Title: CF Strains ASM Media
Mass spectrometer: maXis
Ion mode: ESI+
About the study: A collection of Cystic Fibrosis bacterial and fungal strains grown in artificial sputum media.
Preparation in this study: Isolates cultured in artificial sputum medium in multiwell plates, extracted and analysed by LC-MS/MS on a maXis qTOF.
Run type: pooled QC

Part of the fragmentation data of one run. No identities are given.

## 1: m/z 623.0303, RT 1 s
mid (5-25%): 413.972 / 404.161 / 346.070. high (above 25% of base peak): 623.027 / 558.017 / 540.004 / 477.990 / 475.998 / 455.986 / 393.969.

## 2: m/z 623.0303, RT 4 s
mid (5-25%): 495.991 / 472.793 / 456.039 / 455.789 / 415.960 / 140.999. high (above 25% of base peak): 623.033 / 558.010 / 540.005 / 477.991.

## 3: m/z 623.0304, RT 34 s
high (above 25% of base peak): 623.030 / 558.009 / 541.012 / 540.008 / 475.981 / 455.989 / 351.978 / 331.949 / 289.942 / 125.993.

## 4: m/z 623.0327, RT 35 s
mid (5-25%): 558.020 / 498.753 / 477.991 / 457.990 / 455.989 / 393.968 / 373.964 / 351.956. high (above 25% of base peak): 623.031 / 540.002.

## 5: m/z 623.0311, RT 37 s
mid (5-25%): 375.961 / 347.966. high (above 25% of base peak): 623.034 / 558.018 / 540.003 / 477.989 / 477.003 / 457.978 / 415.965 / 393.977.

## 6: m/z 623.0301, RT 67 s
mid (5-25%): 324.069 / 305.013 / 205.977. high (above 25% of base peak): 623.031 / 558.011 / 541.024 / 540.009 / 477.991 / 475.993 / 391.973.

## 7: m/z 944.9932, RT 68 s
mid (5-25%): 922.693 / 871.401 / 825.833 / 719.881 / 575.926 / 511.795 / 379.864. high (above 25% of base peak): 944.979 / 914.241 / 626.971.

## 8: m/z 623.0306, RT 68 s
mid (5-25%): 558.017 / 475.992 / 457.981 / 333.285 / 329.957 / 289.945. high (above 25% of base peak): 623.023 / 540.005 / 477.984 / 393.973.

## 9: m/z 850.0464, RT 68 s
mid (5-25%): 809.061 / 809.005 / 755.763 / 677.499 / 622.955 / 543.939 / 540.999 / 517.916 / 270.009. high (above 25% of base peak): 808.000.

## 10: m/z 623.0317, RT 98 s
mid (5-25%): 558.017 / 415.980 / 285.956 / 232.926. high (above 25% of base peak): 623.031 / 541.003 / 540.005 / 477.988 / 475.992 / 413.979.

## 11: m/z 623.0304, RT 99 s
mid (5-25%): 415.960 / 413.969 / 115.009. high (above 25% of base peak): 623.033 / 558.015 / 540.005 / 477.991 / 393.979 / 351.953 / 189.982.

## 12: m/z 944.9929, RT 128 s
high (above 25% of base peak): 945.002 / 887.898 / 799.630 / 742.922 / 738.210 / 723.657 / 625.767 / 617.140 / 578.056 / 530.651.

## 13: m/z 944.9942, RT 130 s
high (above 25% of base peak): 944.992 / 941.952 / 681.707 / 637.005 / 630.714 / 602.799 / 601.687 / 577.817 / 185.041 / 170.037.

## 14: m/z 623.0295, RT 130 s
mid (5-25%): 519.782 / 496.001 / 475.988 / 416.977 / 415.972 / 393.966 / 357.921 / 268.927. high (above 25% of base peak): 623.024 / 540.010.

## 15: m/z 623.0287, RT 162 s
high (above 25% of base peak): 623.031 / 579.639 / 541.008 / 540.005 / 477.987 / 476.001 / 413.977 / 393.970 / 331.950 / 125.991.

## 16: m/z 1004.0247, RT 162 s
mid (5-25%): 949.532 / 944.988 / 944.121 / 776.827 / 770.607 / 752.554 / 706.599 / 656.828 / 608.984. high (above 25% of base peak): 943.986.

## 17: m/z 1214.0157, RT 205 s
mid (5-25%): 1030.825 / 943.989 / 317.069 / 316.998 / 314.998 / 295.009 / 294.011 / 222.112 / 221.100. high (above 25% of base peak): 293.013.

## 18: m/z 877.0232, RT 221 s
low (below 5%): 624.987 / 592.990 / 591.023 / 327.055 / 287.021 / 285.015. mid (5-25%): 310.005 / 308.004. high (above 25% of base peak): 309.000 / 307.003.

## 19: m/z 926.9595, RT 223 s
mid (5-25%): 925.016 / 924.014 / 923.149 / 564.468 / 388.941 / 308.998 / 307.006 / 254.968. high (above 25% of base peak): 923.010 / 922.009.

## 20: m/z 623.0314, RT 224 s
mid (5-25%): 337.117 / 306.997. high (above 25% of base peak): 623.036 / 558.020 / 541.014 / 540.006 / 477.988 / 475.991 / 455.987 / 415.969.

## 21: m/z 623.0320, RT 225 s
high (above 25% of base peak): 623.028 / 558.018 / 540.003 / 477.988 / 413.981 / 398.938 / 373.007 / 362.975 / 276.796 / 125.991.

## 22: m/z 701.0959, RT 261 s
low (below 5%): 681.092 / 659.097 / 357.047 / 335.074 / 311.079 / 235.799. mid (5-25%): 356.047 / 334.066. high (above 25% of base peak): 355.045 / 333.065.

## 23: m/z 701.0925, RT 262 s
low (below 5%): 659.091 / 391.021 / 387.042 / 367.034. mid (5-25%): 357.047 / 356.047 / 335.063 / 334.061. high (above 25% of base peak): 355.044 / 333.063.

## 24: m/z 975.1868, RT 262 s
low (below 5%): 666.125 / 663.103 / 661.101 / 660.104 / 334.061. mid (5-25%): 665.110 / 357.044 / 356.046 / 333.060. high (above 25% of base peak): 355.045.

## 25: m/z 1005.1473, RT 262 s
mid (5-25%): 662.094 / 465.019 / 391.014 / 385.047 / 367.027 / 311.080. high (above 25% of base peak): 660.102 / 659.100 / 355.045 / 333.060.

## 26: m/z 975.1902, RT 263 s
low (below 5%): 593.170 / 396.071 / 356.099 / 334.062 / 311.081. mid (5-25%): 665.119 / 357.046 / 356.048 / 333.062. high (above 25% of base peak): 355.045.

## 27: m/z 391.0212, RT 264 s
mid (5-25%): 389.250 / 356.059 / 355.043 / 335.063 / 328.158 / 222.936 / 172.882 / 149.024. high (above 25% of base peak): 334.065 / 333.062.

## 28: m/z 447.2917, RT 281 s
mid (5-25%): 335.152 / 276.013 / 274.898 / 266.957 / 215.030 / 212.922 / 167.952 / 149.023 / 119.093. high (above 25% of base peak): 447.291.

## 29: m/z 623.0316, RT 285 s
mid (5-25%): 463.777 / 455.989 / 331.945 / 309.950. high (above 25% of base peak): 623.035 / 559.030 / 558.047 / 540.002 / 478.983 / 477.996.

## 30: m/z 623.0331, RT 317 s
mid (5-25%): 475.998 / 418.993 / 393.971. high (above 25% of base peak): 623.032 / 540.999 / 540.000 / 477.994 / 455.994 / 415.968 / 413.976.

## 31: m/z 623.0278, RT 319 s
mid (5-25%): 353.960 / 194.943. high (above 25% of base peak): 623.028 / 558.018 / 540.005 / 477.989 / 455.985 / 413.981 / 393.969 / 140.947.

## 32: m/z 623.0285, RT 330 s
mid (5-25%): 623.030 / 540.011 / 494.010 / 477.989 / 413.967 / 324.113 / 289.940 / 173.000. high (above 25% of base peak): 323.108 / 322.105.

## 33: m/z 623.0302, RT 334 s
mid (5-25%): 558.083 / 477.983 / 176.065 / 130.995. high (above 25% of base peak): 623.029 / 621.417 / 558.018 / 540.010 / 455.987 / 322.103.

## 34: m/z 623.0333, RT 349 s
high (above 25% of base peak): 623.032 / 620.401 / 617.862 / 558.011 / 541.030 / 540.004 / 478.046 / 458.031 / 285.966 / 274.927.

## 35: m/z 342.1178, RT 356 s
mid (5-25%): 333.121 / 331.216 / 329.115 / 316.097 / 314.081 / 286.108 / 228.098 / 212.108. high (above 25% of base peak): 269.098 / 268.097.

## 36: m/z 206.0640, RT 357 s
mid (5-25%): 112.978. high (above 25% of base peak): 198.114 / 190.070 / 185.119 / 184.161 / 184.112 / 175.064 / 166.097 / 86.001 / 84.994.

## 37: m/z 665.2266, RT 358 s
mid (5-25%): 567.997 / 406.078 / 403.055 / 354.095 / 337.121 / 268.104 / 184.075. high (above 25% of base peak): 353.096 / 352.094 / 336.119.

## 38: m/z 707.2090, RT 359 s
mid (5-25%): 416.055 / 338.129 / 276.261 / 184.072 / 176.068 / 109.099. high (above 25% of base peak): 416.103 / 398.093 / 337.122 / 336.121.

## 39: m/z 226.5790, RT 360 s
high (above 25% of base peak): 201.004 / 184.117 / 180.068 / 179.057 / 166.980 / 136.928 / 126.975 / 113.963 / 97.990 / 95.086.

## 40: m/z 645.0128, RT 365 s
mid (5-25%): 645.021 / 559.568 / 472.875 / 359.202 / 334.105 / 330.999 / 315.139 / 314.137 / 268.096. high (above 25% of base peak): 336.120.

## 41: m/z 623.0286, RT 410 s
high (above 25% of base peak): 540.009 / 497.977 / 477.985 / 475.989 / 393.973 / 343.007 / 331.954 / 208.065 / 165.023 / 121.101.

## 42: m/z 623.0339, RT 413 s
high (above 25% of base peak): 623.030 / 620.358 / 540.004 / 477.984 / 475.984 / 455.989 / 413.967 / 393.971 / 331.954 / 164.918.

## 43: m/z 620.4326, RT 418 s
high (above 25% of base peak): 558.018 / 546.330 / 540.011 / 477.976 / 475.998 / 455.977 / 391.974 / 352.187 / 291.940 / 125.991.

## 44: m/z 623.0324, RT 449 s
high (above 25% of base peak): 623.035 / 540.008 / 414.986 / 413.983 / 393.974 / 352.019 / 331.255 / 249.987 / 163.053 / 131.004.

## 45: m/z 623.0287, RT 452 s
high (above 25% of base peak): 623.028 / 570.468 / 540.005 / 477.988 / 476.079 / 475.985 / 456.999 / 331.948 / 313.955 / 274.923.

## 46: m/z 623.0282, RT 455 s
mid (5-25%): 558.101 / 246.919 / 142.948. high (above 25% of base peak): 623.032 / 558.019 / 540.009 / 477.980 / 455.987 / 413.977 / 393.972.

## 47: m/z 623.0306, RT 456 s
high (above 25% of base peak): 623.028 / 621.072 / 540.001 / 477.993 / 455.999 / 333.949 / 287.951 / 285.307 / 251.182 / 208.984.

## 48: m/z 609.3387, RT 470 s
mid (5-25%): 607.342 / 560.325 / 540.298 / 519.945 / 305.024 / 226.899 / 192.837 / 184.072 / 143.012. high (above 25% of base peak): 609.338.

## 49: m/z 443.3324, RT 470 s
mid (5-25%): 306.049 / 304.330 / 239.064 / 184.075 / 181.045 / 164.931 / 130.021 / 95.047 / 79.051. high (above 25% of base peak): 443.331.

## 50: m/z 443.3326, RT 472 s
mid (5-25%): 440.476 / 412.790 / 287.300 / 236.163 / 229.168 / 211.133 / 188.950 / 167.144 / 164.946. high (above 25% of base peak): 443.334.

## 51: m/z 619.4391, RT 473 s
high (above 25% of base peak): 619.432 / 559.031 / 540.002 / 412.023 / 368.159 / 286.305 / 252.997 / 232.990 / 168.922 / 126.055.

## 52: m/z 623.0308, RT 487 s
mid (5-25%): 475.991 / 455.986 / 453.403 / 175.854 / 95.085. high (above 25% of base peak): 623.030 / 558.010 / 540.977 / 540.004 / 393.983.

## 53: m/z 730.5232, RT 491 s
mid (5-25%): 728.596 / 669.375 / 593.514 / 591.527 / 423.689 / 371.217 / 221.233 / 145.085 / 79.056. high (above 25% of base peak): 184.073.

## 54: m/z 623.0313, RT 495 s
mid (5-25%): 597.701 / 491.297 / 406.715 / 269.944. high (above 25% of base peak): 623.026 / 558.009 / 540.006 / 477.988 / 393.971 / 264.273.

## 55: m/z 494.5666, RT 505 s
mid (5-25%): 492.547 / 334.345 / 325.101 / 321.203 / 251.040 / 200.832 / 184.072 / 165.939 / 123.125. high (above 25% of base peak): 494.565.

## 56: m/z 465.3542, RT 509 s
mid (5-25%): 297.318 / 247.048 / 220.941 / 200.925 / 184.105 / 179.178 / 151.975 / 134.092. high (above 25% of base peak): 465.356 / 231.797.

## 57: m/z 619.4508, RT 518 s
high (above 25% of base peak): 617.533 / 554.632 / 481.106 / 291.170 / 279.083 / 274.098 / 264.272 / 251.189 / 175.138 / 175.043.

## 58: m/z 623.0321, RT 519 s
high (above 25% of base peak): 623.033 / 619.431 / 540.009 / 523.937 / 393.969 / 311.305 / 306.870 / 268.927 / 184.079 / 97.100.

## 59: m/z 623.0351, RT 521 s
high (above 25% of base peak): 623.033 / 621.419 / 558.018 / 540.007 / 495.996 / 477.988 / 440.444 / 393.963 / 264.268 / 98.996.

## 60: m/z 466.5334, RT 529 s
mid (5-25%): 329.161 / 242.278 / 239.145 / 226.121 / 184.105 / 184.069 / 177.111 / 173.131 / 83.086. high (above 25% of base peak): 466.534.

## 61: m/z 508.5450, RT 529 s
mid (5-25%): 446.938 / 331.259 / 321.338 / 285.294 / 267.084 / 222.021 / 189.142 / 180.076 / 102.085. high (above 25% of base peak): 508.543.

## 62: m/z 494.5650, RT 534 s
low (below 5%): 367.267 / 359.925 / 354.384 / 184.998 / 164.924 / 135.000 / 88.079. mid (5-25%): 270.320 / 242.285. high (above 25% of base peak): 494.565.

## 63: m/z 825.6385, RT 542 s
mid (5-25%): 649.619 / 469.329 / 264.269 / 224.167 / 184.102 / 148.983 / 144.065 / 120.966. high (above 25% of base peak): 630.612 / 184.073.

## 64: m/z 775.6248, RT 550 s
mid (5-25%): 465.276 / 425.319 / 381.311 / 341.307 / 283.276 / 264.263 / 186.076 / 155.180 / 119.080. high (above 25% of base peak): 184.073.

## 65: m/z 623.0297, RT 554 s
mid (5-25%): 594.769 / 265.280 / 228.149 / 208.131. high (above 25% of base peak): 623.030 / 604.607 / 540.009 / 477.982 / 264.265 / 87.042.

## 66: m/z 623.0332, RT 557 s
high (above 25% of base peak): 623.028 / 558.024 / 553.079 / 540.006 / 477.996 / 475.984 / 395.955 / 264.265 / 202.113 / 87.043.

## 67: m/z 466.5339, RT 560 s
low (below 5%): 463.828 / 422.475 / 331.216 / 310.306 / 208.051 / 126.078. mid (5-25%): 243.278 / 242.284 / 85.104. high (above 25% of base peak): 466.535.

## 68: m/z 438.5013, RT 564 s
mid (5-25%): 298.147 / 251.069 / 176.099 / 165.985 / 160.023 / 149.133 / 103.037 / 95.083 / 87.044. high (above 25% of base peak): 438.501.

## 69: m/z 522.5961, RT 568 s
low (below 5%): 463.306 / 343.107 / 280.087 / 184.072 / 153.944 / 152.115 / 95.084 / 65.979. mid (5-25%): 270.314. high (above 25% of base peak): 522.597.

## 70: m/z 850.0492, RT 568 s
mid (5-25%): 809.006 / 808.005 / 736.543 / 365.255 / 305.991 / 275.185 / 204.090 / 185.077 / 184.102. high (above 25% of base peak): 184.072.

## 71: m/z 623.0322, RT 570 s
high (above 25% of base peak): 623.036 / 620.342 / 604.592 / 558.016 / 540.005 / 477.996 / 455.985 / 355.069 / 264.271 / 252.261.

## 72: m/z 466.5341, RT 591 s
low (below 5%): 445.304 / 438.710 / 402.911 / 382.321 / 380.772 / 375.222 / 240.265 / 163.122. mid (5-25%): 242.284. high (above 25% of base peak): 466.534.

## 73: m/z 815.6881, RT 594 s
mid (5-25%): 796.663 / 634.608 / 618.613 / 617.611 / 616.603 / 265.271 / 264.267 / 185.075 / 133.085. high (above 25% of base peak): 184.073.

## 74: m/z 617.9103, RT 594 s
high (above 25% of base peak): 615.580 / 614.481 / 359.194 / 289.764 / 264.291 / 244.122 / 242.278 / 215.161 / 157.125 / 117.093.

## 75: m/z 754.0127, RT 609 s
low (below 5%): 186.125 / 183.937 / 86.911. mid (5-25%): 233.174 / 229.143 / 203.130 / 200.121 / 145.088 / 87.043. high (above 25% of base peak): 184.074.

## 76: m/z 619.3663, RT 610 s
high (above 25% of base peak): 619.366 / 540.006 / 479.229 / 477.986 / 415.853 / 350.950 / 331.961 / 316.087 / 233.145 / 97.098.

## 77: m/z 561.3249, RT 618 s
mid (5-25%): 558.454 / 469.307 / 327.335 / 255.082. high (above 25% of base peak): 561.324 / 559.519 / 559.382 / 310.312 / 299.313 / 282.279.

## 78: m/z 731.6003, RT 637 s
mid (5-25%): 728.637 / 727.620 / 686.502 / 617.515 / 197.874 / 185.079 / 141.103 / 109.101 / 86.099. high (above 25% of base peak): 184.072.

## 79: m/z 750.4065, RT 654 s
mid (5-25%): 748.485 / 712.391 / 619.513 / 616.503 / 185.074 / 175.132 / 142.948. high (above 25% of base peak): 711.378 / 710.382 / 709.376.

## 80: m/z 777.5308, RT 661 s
high (above 25% of base peak): 775.612 / 773.652 / 721.467 / 597.493 / 351.237 / 206.140 / 193.096 / 187.135 / 101.100 / 87.048.

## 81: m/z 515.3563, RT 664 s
mid (5-25%): 513.502 / 512.504 / 475.217 / 426.790 / 370.164 / 363.786 / 336.796 / 285.284 / 267.809. high (above 25% of base peak): 515.356.

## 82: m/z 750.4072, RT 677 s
mid (5-25%): 748.616 / 748.575 / 747.485 / 712.386 / 117.886 / 88.049. high (above 25% of base peak): 711.382 / 710.383 / 709.381 / 184.075.

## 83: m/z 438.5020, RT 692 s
mid (5-25%): 335.014 / 257.265 / 201.204 / 166.074 / 149.022 / 120.082 / 120.006 / 115.962 / 81.069. high (above 25% of base peak): 438.503.

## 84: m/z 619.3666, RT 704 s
mid (5-25%): 617.590 / 617.418 / 616.489 / 601.596 / 529.366 / 412.856 / 237.001 / 233.069 / 99.123. high (above 25% of base peak): 619.368.

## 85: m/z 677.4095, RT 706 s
mid (5-25%): 675.455 / 674.586 / 607.382 / 585.619 / 416.977 / 307.909 / 195.129 / 161.129 / 136.004. high (above 25% of base peak): 677.410.

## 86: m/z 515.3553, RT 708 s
mid (5-25%): 512.559 / 456.324 / 391.203 / 391.172 / 379.849 / 374.330 / 327.108 / 283.264 / 256.263. high (above 25% of base peak): 515.353.

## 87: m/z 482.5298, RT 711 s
mid (5-25%): 465.525 / 256.258 / 225.046 / 118.028 / 93.069 / 80.948. high (above 25% of base peak): 482.529 / 480.550 / 480.513 / 254.286.

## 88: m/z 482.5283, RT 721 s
mid (5-25%): 466.528 / 464.527 / 255.295 / 254.318 / 254.285 / 188.069 / 95.082. high (above 25% of base peak): 482.528 / 480.550 / 480.507.

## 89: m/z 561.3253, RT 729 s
mid (5-25%): 515.316 / 379.214 / 373.230 / 242.281 / 210.888 / 125.022. high (above 25% of base peak): 561.323 / 559.515 / 559.377 / 309.330.

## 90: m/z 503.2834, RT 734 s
mid (5-25%): 501.195 / 458.281 / 273.013 / 243.285 / 225.240 / 158.967 / 119.899. high (above 25% of base peak): 503.280 / 501.384 / 457.274.

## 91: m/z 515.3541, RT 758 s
mid (5-25%): 495.465 / 472.331 / 469.314 / 283.268 / 256.258 / 251.208 / 203.205 / 176.060 / 162.048. high (above 25% of base peak): 515.353.

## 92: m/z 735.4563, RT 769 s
mid (5-25%): 733.570 / 670.599 / 598.474 / 592.532 / 346.026 / 174.155 / 164.007 / 107.966. high (above 25% of base peak): 735.453 / 184.077.

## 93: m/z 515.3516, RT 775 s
mid (5-25%): 513.340 / 341.004 / 256.261 / 176.062 / 124.938 / 120.983 / 114.951. high (above 25% of base peak): 515.352 / 512.516 / 283.259.

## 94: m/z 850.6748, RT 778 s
mid (5-25%): 848.535 / 575.512 / 563.006 / 556.140 / 226.094 / 215.164 / 192.007 / 187.086 / 87.046. high (above 25% of base peak): 850.676.

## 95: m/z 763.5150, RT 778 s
mid (5-25%): 760.485 / 706.643 / 623.512 / 341.298 / 157.125 / 120.965 / 86.094. high (above 25% of base peak): 184.073 / 164.007 / 101.070.

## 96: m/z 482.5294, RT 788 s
mid (5-25%): 455.170 / 272.176 / 255.276 / 254.282 / 228.256 / 208.964 / 158.966 / 119.089. high (above 25% of base peak): 482.530 / 480.549.

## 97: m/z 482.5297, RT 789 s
mid (5-25%): 282.316 / 259.312 / 256.303 / 240.280 / 221.103 / 214.252 / 211.014 / 122.070. high (above 25% of base peak): 482.529 / 480.548.

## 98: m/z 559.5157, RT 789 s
mid (5-25%): 535.576 / 512.561 / 384.824 / 322.947 / 243.936 / 242.278 / 216.919 / 200.030 / 148.128. high (above 25% of base peak): 559.516.

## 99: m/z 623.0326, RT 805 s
high (above 25% of base peak): 623.031 / 621.428 / 558.019 / 540.075 / 540.003 / 477.988 / 413.976 / 252.270 / 190.975 / 73.905.

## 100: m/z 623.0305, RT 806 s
mid (5-25%): 515.341 / 460.226 / 415.988 / 393.975 / 391.132 / 380.962 / 240.859 / 93.071. high (above 25% of base peak): 623.033 / 540.007.

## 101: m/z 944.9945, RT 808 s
high (above 25% of base peak): 944.996 / 921.996 / 728.784 / 713.629 / 361.205 / 329.211 / 248.904 / 236.927 / 182.949 / 150.935.

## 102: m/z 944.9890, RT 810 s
high (above 25% of base peak): 944.999 / 753.760 / 739.940 / 726.998 / 631.014 / 441.265 / 404.273 / 281.913 / 266.020 / 140.966.

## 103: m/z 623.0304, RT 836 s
mid (5-25%): 558.022 / 475.994 / 394.031 / 331.954 / 288.911 / 248.982 / 190.050. high (above 25% of base peak): 623.033 / 540.004 / 477.992.

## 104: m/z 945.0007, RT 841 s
high (above 25% of base peak): 942.521 / 886.608 / 855.940 / 805.674 / 776.014 / 599.782 / 594.788 / 531.943 / 244.062 / 166.047.
